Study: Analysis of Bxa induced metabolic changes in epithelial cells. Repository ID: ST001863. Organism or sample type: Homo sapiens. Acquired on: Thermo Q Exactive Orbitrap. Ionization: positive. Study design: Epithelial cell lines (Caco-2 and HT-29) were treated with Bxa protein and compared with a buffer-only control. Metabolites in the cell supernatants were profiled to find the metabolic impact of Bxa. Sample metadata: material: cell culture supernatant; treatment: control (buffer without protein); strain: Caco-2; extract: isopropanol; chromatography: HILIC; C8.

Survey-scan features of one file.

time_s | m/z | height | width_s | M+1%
27 | 288.290 | 8.3e4 | 63 | 22
27 | 560.471 | 5.0e4 | 1 | -
27 | 203.053 | 3.1e4 | 1 | -
27 | 356.280 | 3.0e4 | 3 | 25
27 | 214.228 | 3.0e4 | 4 | -
27 | 576.466 | 3.0e4 | 1 | -
27 | 187.180 | 2.4e4 | 1 | -
27 | 78.723 | 2.3e4 | 1 | -
28 | 273.254 | 6.1e4 | 4 | 20
28 | 80.948 | 3.6e4 | 2 | -
28 | 444.309 | 2.9e4 | 15 | -
28 | 316.212 | 2.2e4 | 8 | -
28 | 365.106 | 2.1e4 | 2 | -
28 | 214.085 | 2.1e4 | 2 | -
28 | 346.223 | 2.0e4 | 41 | -
28 | 290.196 | 2.0e4 | 5 | -
28 | 569.434 | 2.6e4 | 2 | -
28 | 334.223 | 2.4e4 | 12 | -
28 | 318.228 | 2.4e4 | 6 | -
28 | 218.920 | 2.3e4 | 3 | -
28 | 368.243 | 2.3e4 | 15 | -
28 | 216.923 | 7.3e4 | 3 | -
28 | 135.003 | 1.8e4 | 6 | -
29 | 226.952 | 1.0e5 | 3 | -
29 | 371.316 | 6.6e4 | 35 | -
29 | 144.982 | 4.7e4 | 29 | -
29 | 86.096 | 4.4e4 | 42 | -
29 | 185.115 | 3.6e4 | 7 | -
29 | 243.942 | 3.4e4 | 5 | -
29 | 158.964 | 3.4e4 | 4 | -
29 | 90.977 | 2.8e4 | 4 | -
29 | 146.980 | 2.0e4 | 31 | -
29 | 166.086 | 4.4e4 | 60 | -
29 | 72.081 | 2.0e4 | 29 | -
29 | 172.133 | 2.8e4 | 12 | -
30 | 132.102 | 1.1e5 | 42 | -
30 | 250.178 | 9.5e4 | 26 | 14
30 | 144.102 | 3.3e4 | 37 | -
30 | 324.077 | 2.1e4 | 11 | -
30 | 186.149 | 7.4e4 | 11 | -
30 | 118.086 | 5.4e4 | 42 | -
31 | 130.086 | 3.3e4 | 58 | -
32 | 128.071 | 3.8e4 | 41 | -
32 | 74.096 | 8.5e4 | 3 | -
33 | 100.076 | 5.4e4 | 7 | -
33 | 141.959 | 1.8e4 | 8 | -
36 | 74.096 | 7.2e4 | 3 | -
37 | 92.037 | 3.3e4 | 62 | -
38 | 90.055 | 2.3e4 | 41 | -
38 | 107.967 | 5.1e4 | 23 | -
39 | 203.081 | 1.3e5 | 10 | -
43 | 482.406 | 1.2e5 | 63 | -
43 | 526.432 | 1.1e5 | 64 | -
44 | 124.087 | 6.6e4 | 15 | -
45 | 146.081 | 1.8e4 | 57 | -
46 | 277.910 | 1.8e4 | 26 | -
46 | 163.133 | 1.4e5 | 5 | -
46 | 174.128 | 2.7e4 | 60 | 15
47 | 100.076 | 6.7e4 | 15 | -
48 | 438.379 | 9.7e4 | 64 | -
48 | 615.488 | 2.0e4 | 58 | -
48 | 81.045 | 2.5e4 | 66 | -
49 | 100.112 | 5.4e4 | 17 | -
50 | 702.537 | 2.1e4 | 28 | -
51 | 163.133 | 1.3e5 | 3 | -
51 | 195.123 | 3.9e4 | 61 | -
51 | 496.421 | 5.0e4 | 64 | -
51 | 263.184 | 4.9e4 | 57 | -
52 | 647.459 | 2.1e4 | 30 | -
52 | 203.081 | 1.4e5 | 10 | -
52 | 483.409 | 3.6e4 | 63 | -
53 | 163.133 | 1.2e5 | 27 | -
53 | 114.091 | 3.4e4 | 61 | -
53 | 513.420 | 1.9e4 | 58 | -
54 | 344.228 | 2.0e4 | 63 | -
54 | 615.222 | 2.0e4 | 4 | -
54 | 593.241 | 2.0e4 | 4 | 26
55 | 393.334 | 6.4e4 | 5 | 24
55 | 389.363 | 3.6e4 | 5 | 29
55 | 388.379 | 4.7e4 | 5 | 27
55 | 491.302 | 4.5e4 | 5 | 33
55 | 514.378 | 3.1e4 | 5 | 34
55 | 294.952 | 1.3e5 | 24 | 3
55 | 371.352 | 9.4e4 | 5 | 24
55 | 566.303 | 7.3e4 | 4 | 25
56 | 269.035 | 6.7e4 | 8 | -
56 | 473.958 | 5.5e4 | 6 | -
56 | 522.951 | 2.3e4 | 6 | -
56 | 458.315 | 2.2e4 | 6 | 29
56 | 268.015 | 4.2e4 | 8 | -
57 | 223.977 | 3.0e4 | 8 | -
58 | 540.447 | 4.8e4 | 63 | -
58 | 232.986 | 2.2e4 | 4 | -
58 | 262.960 | 2.8e4 | 5 | -
59 | 338.057 | 2.5e4 | 7 | -
59 | 266.983 | 2.3e4 | 6 | -
60 | 337.053 | 1.2e5 | 7 | -
60 | 376.143 | 2.2e4 | 7 | -
61 | 369.079 | 3.5e4 | 6 | -
61 | 158.154 | 2.2e4 | 59 | -
61 | 289.049 | 2.6e4 | 7 | -
62 | 453.081 | 2.0e4 | 4 | -
62 | 495.992 | 5.0e4 | 7 | -
62 | 266.033 | 2.0e4 | 6 | -
63 | 491.292 | 3.6e4 | 9 | -
63 | 377.046 | 4.7e4 | 7 | 22
64 | 203.081 | 1.3e5 | 4 | -
64 | 318.191 | 2.4e4 | 52 | 18
66 | 527.435 | 3.5e4 | 63 | -
66 | 364.342 | 2.1e4 | 4 | -
66 | 417.038 | 8.9e4 | 9 | 19
66 | 336.311 | 3.1e4 | 4 | 22
66 | 416.268 | 1.9e4 | 5 | -
67 | 273.091 | 2.0e4 | 5 | 21
68 | 519.016 | 3.1e4 | 6 | -
69 | 237.993 | 7.8e4 | 6 | -
69 | 473.958 | 4.3e4 | 6 | -
69 | 410.096 | 1.8e4 | 7 | -
69 | 262.986 | 2.7e4 | 6 | -
70 | 223.977 | 1.8e5 | 6 | -
70 | 286.061 | 9.9e4 | 6 | -
70 | 487.974 | 9.2e4 | 4 | -
70 | 266.001 | 7.7e4 | 6 | -
70 | 267.019 | 1.6e5 | 5 | -
70 | 286.986 | 3.9e4 | 5 | -
70 | 349.865 | 2.8e4 | 5 | -
70 | 242.000 | 2.3e4 | 6 | -
70 | 282.030 | 1.9e4 | 5 | -
71 | 347.867 | 3.1e4 | 5 | -
71 | 279.019 | 3.0e4 | 7 | -
72 | 460.294 | 2.2e4 | 6 | -
73 | 380.337 | 3.4e4 | 13 | 23
73 | 408.369 | 1.9e4 | 14 | -
73 | 385.179 | 2.4e4 | 6 | -
74 | 600.469 | 4.0e4 | 62 | -
75 | 203.081 | 1.3e5 | 3 | -
75 | 169.086 | 2.4e4 | 57 | -
75 | 226.180 | 5.5e4 | 37 | -
75 | 371.163 | 2.5e4 | 9 | -
75 | 214.180 | 1.8e4 | 55 | -
75 | 100.076 | 7.6e4 | 26 | -
76 | 394.353 | 3.8e4 | 62 | -
76 | 166.097 | 3.3e4 | 56 | -
76 | 452.395 | 4.2e4 | 17 | 29
76 | 658.510 | 3.9e4 | 63 | -
76 | 357.147 | 3.2e4 | 8 | 22
76 | 584.474 | 3.1e4 | 62 | -
77 | 244.191 | 4.9e4 | 46 | -
77 | 200.972 | 3.6e4 | 55 | -
77 | 235.133 | 3.4e4 | 62 | 20
77 | 158.118 | 3.2e4 | 61 | -
77 | 504.320 | 2.1e4 | 6 | 25
77 | 570.458 | 8.1e4 | 64 | 37
78 | 424.364 | 7.2e4 | 17 | 24
78 | 195.088 | 3.8e4 | 61 | -
78 | 644.495 | 2.7e4 | 62 | -
78 | 576.535 | 2.0e4 | 7 | 49
78 | 171.149 | 9.4e4 | 7 | -
78 | 299.070 | 3.3e4 | 6 | 14
80 | 316.321 | 3.4e4 | 63 | -
80 | 300.202 | 2.0e4 | 60 | -
80 | 116.071 | 4.7e4 | 61 | -
81 | 100.076 | 7.5e4 | 8 | -
81 | 250.178 | 3.3e4 | 10 | -
81 | 124.897 | 1.8e4 | 9 | -
81 | 203.081 | 1.3e5 | 7 | -
81 | 223.988 | 7.5e4 | 54 | -
81 | 209.154 | 2.8e4 | 51 | -
81 | 614.484 | 6.5e4 | 62 | -
81 | 512.416 | 6.0e4 | 64 | -
82 | 556.442 | 5.1e4 | 65 | -
82 | 239.149 | 3.3e4 | 62 | -
82 | 628.500 | 2.3e4 | 61 | -
82 | 399.123 | 2.4e4 | 2 | 26
83 | 439.383 | 2.6e4 | 63 | -
84 | 203.081 | 1.1e5 | 2 | -
85 | 796.739 | 3.9e4 | 4 | 68
85 | 793.712 | 1.9e4 | 4 | -
85 | 794.724 | 5.3e4 | 4 | 58
85 | 782.724 | 2.6e4 | 4 | 67
85 | 203.081 | 1.2e5 | 1 | 5
85 | 780.708 | 3.1e4 | 4 | 51
85 | 768.708 | 2.3e4 | 3 | 55
86 | 792.708 | 2.9e4 | 4 | -
86 | 766.693 | 2.3e4 | 4 | 54
86 | 714.619 | 7.3e4 | 3 | 55
86 | 666.619 | 5.6e4 | 3 | 57
86 | 668.634 | 2.4e4 | 3 | 47
86 | 688.603 | 2.4e4 | 3 | 48
86 | 367.336 | 2.1e4 | 4 | -
86 | 687.571 | 1.8e4 | 3 | -
87 | 520.355 | 2.4e4 | 2 | 29
87 | 758.222 | 1.7e5 | 3 | 68
87 | 492.324 | 4.6e4 | 3 | 29
87 | 475.298 | 3.2e4 | 3 | 21
88 | 776.233 | 4.8e4 | 3 | 74
88 | 73.717 | 9.1e4 | 3 | -
88 | 75.609 | 8.7e4 | 2 | -
88 | 702.214 | 6.1e4 | 3 | 58
88 | 73.718 | 6.0e4 | 3 | -
